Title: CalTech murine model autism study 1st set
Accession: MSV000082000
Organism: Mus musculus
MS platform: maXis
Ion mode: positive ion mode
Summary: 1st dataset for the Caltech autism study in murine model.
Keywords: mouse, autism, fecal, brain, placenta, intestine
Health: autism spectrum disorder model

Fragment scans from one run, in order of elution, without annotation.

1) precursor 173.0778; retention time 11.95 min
data:
  173.0807: 1000
  133.8423: 128
  131.0643: 75
  130.0542: 53
  100.0614: 97

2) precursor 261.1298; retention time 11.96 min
data:
  261.1296: 1000
  259.2191: 50
  259.1516: 85
  237.9830: 44
  220.8671: 38
  220.8404: 79
  203.0915: 54
  187.1059: 38
  161.1092: 50
  82.9459: 48

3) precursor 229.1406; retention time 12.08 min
data:
  229.1402: 1000
  201.1433: 81
  190.8995: 97
  189.1133: 94
  186.9743: 81
  163.9632: 77
  145.9485: 152
  119.9778: 152
  118.9421: 68
  90.9612: 71

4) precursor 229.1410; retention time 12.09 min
data:
  229.1410: 1000
  188.9093: 37
  186.9864: 42
  181.9712: 58
  173.0792: 32
  163.9675: 108
  130.0852: 33
  120.9677: 33
  119.9767: 72
  108.0456: 32

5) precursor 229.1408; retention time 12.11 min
data:
  229.1398: 1000
  186.9738: 79
  184.8904: 120
  181.9733: 67
  175.9877: 48
  141.9853: 50
  119.9741: 64
  108.0442: 39
  91.0462: 44
  80.9450: 71

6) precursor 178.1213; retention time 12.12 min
data:
  178.1246: 1000
  161.0607: 76
  153.9370: 76
  135.9288: 73
  128.9653: 89
  122.0585: 86
  119.0521: 119
  110.0969: 112

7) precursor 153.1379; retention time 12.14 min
data:
  153.1360: 1000
  111.0926: 115
  98.0053: 73
  92.9011: 58

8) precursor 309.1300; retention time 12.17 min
data:
  309.1311: 1000
  307.1652: 93
  285.0341: 106
  269.1406: 123
  239.9088: 150
  226.0692: 110
  183.1018: 110
  140.9026: 115
  123.0410: 123
  80.9456: 198

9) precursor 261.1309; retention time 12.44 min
data:
  261.1306: 1000
  259.1146: 242
  227.0557: 78
  221.8988: 89
  219.1343: 93
  202.1324: 93
  184.8815: 74
  162.9796: 104
  150.0802: 78
  80.9476: 100

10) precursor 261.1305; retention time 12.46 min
data:
  261.1321: 1000
  256.8971: 79
  242.0652: 84
  233.8976: 87
  220.1044: 74
  204.0729: 68
  188.1443: 76
  155.1270: 87
  123.9343: 71
  90.9737: 95

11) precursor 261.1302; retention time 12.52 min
data:
  261.1297: 1000
  258.0081: 50
  230.8876: 30
  210.8815: 76
  201.1419: 30
  191.9040: 57
  179.0574: 44
  160.0847: 34
  111.0663: 67
  90.9778: 137

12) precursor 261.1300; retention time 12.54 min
data:
  261.1331: 1000
  259.1226: 86
  251.9176: 63
  243.1573: 84
  231.0846: 81
  230.8699: 79
  217.0142: 99
  212.0947: 92
  178.0874: 55
  90.9768: 79

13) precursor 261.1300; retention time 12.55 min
data:
  261.1288: 1000
  255.9021: 61
  246.8820: 61
  233.8960: 144
  231.0199: 123
  230.1386: 94
  220.8474: 79
  184.8888: 65
  107.9697: 116
  85.0725: 108

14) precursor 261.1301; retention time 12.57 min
data:
  261.1301: 1000
  251.9108: 102
  237.9997: 72
  220.8542: 75
  220.1485: 65
  205.0458: 52
  118.9728: 77
  91.9778: 97
  90.9741: 72
  80.9454: 87

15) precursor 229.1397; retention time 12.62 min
data:
  229.1404: 1000
  190.0801: 52
  186.9768: 63
  184.8888: 79
  163.9660: 162
  154.1479: 43
  141.9839: 41
  119.9748: 50
  118.9651: 52
  82.9406: 47

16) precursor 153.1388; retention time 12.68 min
data:
  153.1385: 1000
  135.0923: 57

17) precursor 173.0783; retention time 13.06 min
data:
  173.0767: 1000
  157.0360: 53
  151.9407: 47
  131.0670: 51
  130.0605: 222
  116.0822: 55

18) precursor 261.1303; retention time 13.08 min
data:
  261.1309: 1000
  259.2743: 39
  258.8611: 50
  245.0812: 46
  238.0067: 46
  199.0656: 57
  184.8909: 61
  169.0549: 46
  90.9770: 118
  80.9455: 59

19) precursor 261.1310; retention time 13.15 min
data:
  261.1317: 1000
  252.8950: 81
  242.9879: 57
  233.8966: 45
  204.0065: 93
  196.0034: 49
  175.0315: 59
  153.9884: 45
  135.0028: 59
  91.9789: 64

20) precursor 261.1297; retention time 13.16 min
data:
  261.1291: 1000
  256.0077: 79
  220.8700: 38
  204.0192: 53
  203.0622: 58
  201.1524: 76
  199.0670: 44
  194.0095: 114
  122.0747: 41
  88.9473: 117

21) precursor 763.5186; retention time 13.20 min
data:
  763.5259: 52
  761.5930: 61
  760.5788: 148
  737.0240: 20
  185.0817: 25
  184.0735: 331
  102.0714: 62
  101.0703: 1000

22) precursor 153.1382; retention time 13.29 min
data:
  153.1382: 1000
  113.0967: 32

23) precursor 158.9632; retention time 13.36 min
data:
  158.9601: 148
  90.9762: 1000

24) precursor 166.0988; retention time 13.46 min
data:
  166.0970: 1000
  150.0667: 63
  149.0885: 68
  125.0892: 60
  124.0874: 471
  124.0606: 73
  124.0242: 60
  107.0062: 55
  89.0923: 65
  83.0619: 164

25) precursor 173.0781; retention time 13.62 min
data:
  173.0777: 1000
  170.8530: 64
  131.0838: 118
  90.9800: 108

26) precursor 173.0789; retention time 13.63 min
data:
  173.0780: 1000
  145.1037: 44

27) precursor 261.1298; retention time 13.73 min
data:
  261.1318: 1000
  259.1996: 45
  192.8751: 43
  164.0442: 63
  159.9694: 67
  147.9487: 43
  133.9828: 58
  107.9643: 41
  107.0002: 63
  90.9771: 58

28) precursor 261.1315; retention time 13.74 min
data:
  261.1325: 1000
  233.9020: 55
  220.8649: 55
  220.1102: 185
  206.1196: 70
  196.0079: 48
  170.9946: 42
  143.9701: 52
  90.9812: 130

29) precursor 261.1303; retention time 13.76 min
data:
  261.1321: 1000
  259.1753: 62
  238.8778: 68
  212.8856: 104
  196.0117: 78
  192.9173: 75
  190.9064: 55
  190.0624: 146
  175.9998: 55
  157.9675: 68

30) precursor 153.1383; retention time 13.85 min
data:
  153.1379: 1000
  111.0911: 37

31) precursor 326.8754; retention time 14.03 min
data:
  287.9149: 120
  286.9052: 117
  284.9014: 110
  263.8894: 213
  261.8951: 227
  238.8818: 113
  158.9628: 914
  135.0013: 251
  90.9758: 1000
  87.9777: 158

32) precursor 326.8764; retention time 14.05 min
data:
  279.8979: 157
  267.0642: 139
  263.8875: 160
  261.8929: 257
  251.9087: 151
  243.8831: 199
  190.8999: 118
  159.9724: 136
  158.9649: 514
  90.9754: 1000

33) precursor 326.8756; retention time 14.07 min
data:
  279.9145: 316
  269.9267: 130
  269.8677: 150
  263.8885: 138
  261.8971: 373
  238.1377: 125
  216.9256: 190
  193.8768: 117
  158.9621: 1000
  90.9753: 607

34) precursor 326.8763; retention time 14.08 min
data:
  284.1512: 130
  281.9017: 199
  261.8922: 227
  258.8177: 116
  256.9548: 101
  253.9025: 148
  235.9133: 177
  216.9330: 177
  158.9646: 1000
  90.9765: 635

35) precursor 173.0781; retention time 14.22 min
data:
  173.0799: 1000
  162.9897: 54
  132.9875: 57
  130.0598: 35

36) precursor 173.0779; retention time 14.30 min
data:
  173.0779: 1000
  158.1105: 99
  146.0736: 61
  140.0076: 89
  130.0599: 51
  116.0503: 84

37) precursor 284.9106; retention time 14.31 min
data:
  282.9263: 127
  279.9070: 220
  263.8845: 119
  261.9012: 182
  244.1598: 127
  238.8851: 208
  216.9211: 1000
  170.0966: 123
  90.9773: 576
  80.9469: 373

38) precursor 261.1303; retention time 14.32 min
data:
  261.1276: 1000
  259.0640: 75
  256.8819: 84
  243.1259: 75
  228.8967: 99
  227.0563: 108
  196.0108: 99
  176.1080: 90
  123.0845: 102
  90.9743: 114

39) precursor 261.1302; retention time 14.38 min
data:
  261.1316: 1000
  230.8786: 66
  215.8921: 66
  176.9054: 55
  176.0059: 61
  173.1064: 66
  126.0272: 109
  119.0566: 89
  108.9831: 46
  90.9757: 150

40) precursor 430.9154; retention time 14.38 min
data:
  428.7360: 110
  428.2969: 213
  227.9566: 184
  226.9516: 1000
  223.8833: 135
  183.1706: 145
  170.0404: 135
  158.9623: 638
  135.0000: 135
  90.9750: 511

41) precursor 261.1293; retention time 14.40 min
data:
  261.1306: 1000
  259.1192: 135
  241.2500: 64
  238.0125: 57
  204.1349: 41
  194.0156: 46
  182.9566: 48
  176.1051: 46
  121.9638: 57
  90.9768: 57

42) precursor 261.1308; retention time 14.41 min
data:
  261.1324: 1000
  259.1332: 52
  233.9089: 57
  220.8649: 83
  219.0946: 60
  215.1156: 83
  214.0435: 52
  181.0099: 138
  116.0500: 57
  90.9774: 63

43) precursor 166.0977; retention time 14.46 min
data:
  166.0950: 1000
  148.0850: 131
  126.0885: 157
  125.1065: 120
  125.0711: 112
  124.0836: 251
  123.0909: 210
  121.9686: 82
  96.9161: 139
  80.9453: 135

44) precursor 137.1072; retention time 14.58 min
data:
  137.1062: 1000
  80.9480: 106

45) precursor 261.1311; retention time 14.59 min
data:
  261.1313: 1000
  220.8596: 186
  181.0031: 119
  177.1134: 93
  175.0704: 123
  170.9773: 148
  161.1092: 127
  153.1439: 89
  121.0659: 136
  90.9750: 110

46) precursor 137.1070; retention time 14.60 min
data:
  137.1062: 1000
  121.0854: 111

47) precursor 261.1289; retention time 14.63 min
data:
  261.1297: 1000
  259.1553: 95
  245.1549: 102
  221.1869: 92
  194.1158: 68
  189.0970: 68
  150.1043: 81
  133.0627: 102
  122.0598: 98
  119.0880: 85

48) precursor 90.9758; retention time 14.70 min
data:
  90.9768: 212
  88.0044: 1000
  78.9988: 240

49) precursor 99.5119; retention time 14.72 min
data:
  97.0096: 1000
  96.9823: 52
  96.0025: 31
  93.0017: 52
  88.0043: 145
  86.9978: 57
  79.9966: 51

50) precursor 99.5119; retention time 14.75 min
data:
  98.0090: 132
  97.0802: 31
  97.0098: 1000
  96.9775: 33
  96.0079: 25
  88.0034: 367
  78.9986: 89
  74.9367: 36

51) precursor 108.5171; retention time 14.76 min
data:
  106.0146: 262
  99.0166: 317
  98.0105: 1000
  97.9776: 278
  97.0094: 238
  95.0105: 310
  88.0034: 302
  87.0052: 286
  86.0052: 238
  79.9349: 238

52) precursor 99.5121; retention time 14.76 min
data:
  98.0070: 173
  97.0089: 1000
  96.0117: 41
  92.9480: 39
  89.9505: 24
  88.9941: 25
  88.0040: 443
  87.0058: 43
  78.9987: 37
  74.9367: 26

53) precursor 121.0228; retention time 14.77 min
data:
  118.9680: 544
  118.0214: 671
  116.9739: 506
  114.9791: 1000
  111.0202: 380
  110.9131: 405
  109.0149: 645
  98.9473: 367
  97.0094: 380
  96.9414: 557

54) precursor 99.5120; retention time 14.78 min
data:
  98.0069: 98
  97.0090: 1000
  96.0087: 263
  92.9492: 37
  90.9475: 42
  88.0041: 364
  87.0037: 264
  78.9981: 55
  77.9971: 28
  74.9360: 40

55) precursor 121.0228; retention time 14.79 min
data:
  118.0200: 318
  114.9781: 388
  114.9693: 306
  113.9620: 494
  110.0135: 1000
  109.0032: 435
  106.0139: 882
  102.9692: 306
  100.0115: 600
  79.0217: 506

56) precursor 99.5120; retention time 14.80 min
data:
  98.0072: 137
  97.0091: 1000
  96.0093: 604
  92.9481: 22
  90.9465: 106
  90.0090: 23
  89.0003: 40
  88.0038: 323
  87.0035: 757
  77.9973: 69

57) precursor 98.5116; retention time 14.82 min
data:
  97.0089: 303
  96.0090: 1000
  95.0121: 36
  90.9454: 55
  88.0240: 36
  88.0035: 101
  87.0035: 900
  86.0803: 25
  86.0054: 63
  77.9979: 27

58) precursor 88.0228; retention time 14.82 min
data:
  88.0225: 170
  86.0069: 1000
  77.9989: 653

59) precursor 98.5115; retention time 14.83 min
data:
  97.0085: 86
  96.0090: 1000
  95.0128: 67
  90.9497: 54
  87.0039: 851
  86.0053: 127
  77.9994: 31

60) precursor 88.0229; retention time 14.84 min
data:
  86.0058: 1000
  77.9992: 87
  77.0025: 230
  74.9383: 87

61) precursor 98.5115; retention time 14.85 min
data:
  97.0101: 84
  96.0092: 967
  95.0126: 85
  90.9477: 34
  90.0066: 23
  88.0015: 55
  87.0037: 1000
  86.0051: 96
  77.9978: 96

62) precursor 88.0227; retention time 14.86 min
data:
  86.0336: 126
  86.0068: 1000
  77.9991: 326

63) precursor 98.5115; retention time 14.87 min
data:
  97.0097: 63
  96.0090: 962
  95.0105: 90
  90.9461: 34
  88.0040: 24
  87.0039: 1000
  86.0063: 65
  77.9986: 113

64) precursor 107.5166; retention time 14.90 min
data:
  105.1331: 184
  98.0119: 540
  96.0119: 1000
  95.9523: 263
  95.0122: 803
  93.0195: 908
  88.9509: 684
  87.0023: 224
  77.0007: 355

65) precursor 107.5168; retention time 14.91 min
data:
  104.0151: 212
  98.0118: 188
  97.9500: 106
  95.0130: 465
  93.0195: 1000
  89.9342: 135
  86.0048: 341
  85.0051: 171
  75.0092: 206

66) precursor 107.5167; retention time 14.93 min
data:
  106.0004: 208
  105.0328: 246
  102.1346: 146
  97.9519: 577
  95.0122: 1000
  93.0190: 246
  87.0065: 269
  86.0036: 700
  80.0119: 100

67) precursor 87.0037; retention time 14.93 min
data:
  87.0028: 1000
  85.0071: 137
  75.0085: 137

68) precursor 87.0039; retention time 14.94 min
data:
  87.0037: 1000
  84.9594: 87
  82.9956: 7
  77.9992: 98
  77.0000: 7
  74.9360: 10

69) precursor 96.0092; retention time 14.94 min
data:
  96.0092: 762
  94.0622: 57
  93.0174: 72
  92.0456: 36
  90.9472: 192
  88.9518: 47
  87.0722: 26
  87.0038: 1000
  86.0058: 306
  84.0155: 40

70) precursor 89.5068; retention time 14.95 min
data:
  88.0045: 29
  87.0041: 1000
  86.0067: 56
  79.0182: 42
  77.9980: 64

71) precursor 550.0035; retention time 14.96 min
data:
  539.5010: 137
  539.0023: 236
  538.4996: 1000
  537.5049: 70
  527.9993: 63
  527.4938: 182
  526.9930: 982
  151.9809: 56
  133.9689: 54
  115.9605: 76

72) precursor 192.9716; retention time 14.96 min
data:
  170.9709: 162
  168.9481: 143
  164.9851: 1000
  162.9717: 152
  155.9706: 137
  148.9894: 238
  146.9707: 186
  135.0420: 156
  131.9491: 146
  116.9608: 134

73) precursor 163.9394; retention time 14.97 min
data:
  159.9671: 123
  152.9794: 205
  148.0873: 131
  143.9953: 139
  135.9420: 246
  117.9800: 131
  113.9616: 142
  102.9718: 158
  97.9633: 137
  84.9593: 1000

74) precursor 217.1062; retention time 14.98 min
data:
  217.1049: 1000
  215.0862: 144
  212.9775: 85
  196.9513: 102
  195.0205: 87
  151.9382: 177
  134.9572: 106
  113.9610: 87
  110.9104: 87
  105.0437: 81

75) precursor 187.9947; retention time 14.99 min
data:
  181.9504: 1000
  163.9413: 468
  159.9696: 335
  146.9617: 302
  145.9297: 420
  135.9455: 296
  128.9505: 517
  119.9484: 305
  118.9420: 354
  114.9689: 514

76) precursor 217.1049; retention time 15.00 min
data:
  217.1038: 1000
  215.0895: 250
  195.9681: 80
  186.9391: 75
  177.9513: 102
  177.0007: 75
  158.9604: 102
  149.0114: 86
  110.9584: 75
  90.0480: 71

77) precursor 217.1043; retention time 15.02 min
data:
  217.1051: 1000
  215.0971: 83
  194.9826: 109
  177.0116: 83
  176.9707: 58
  151.9323: 76
  149.0116: 73
  125.0951: 63
  90.9497: 73
  79.0219: 71
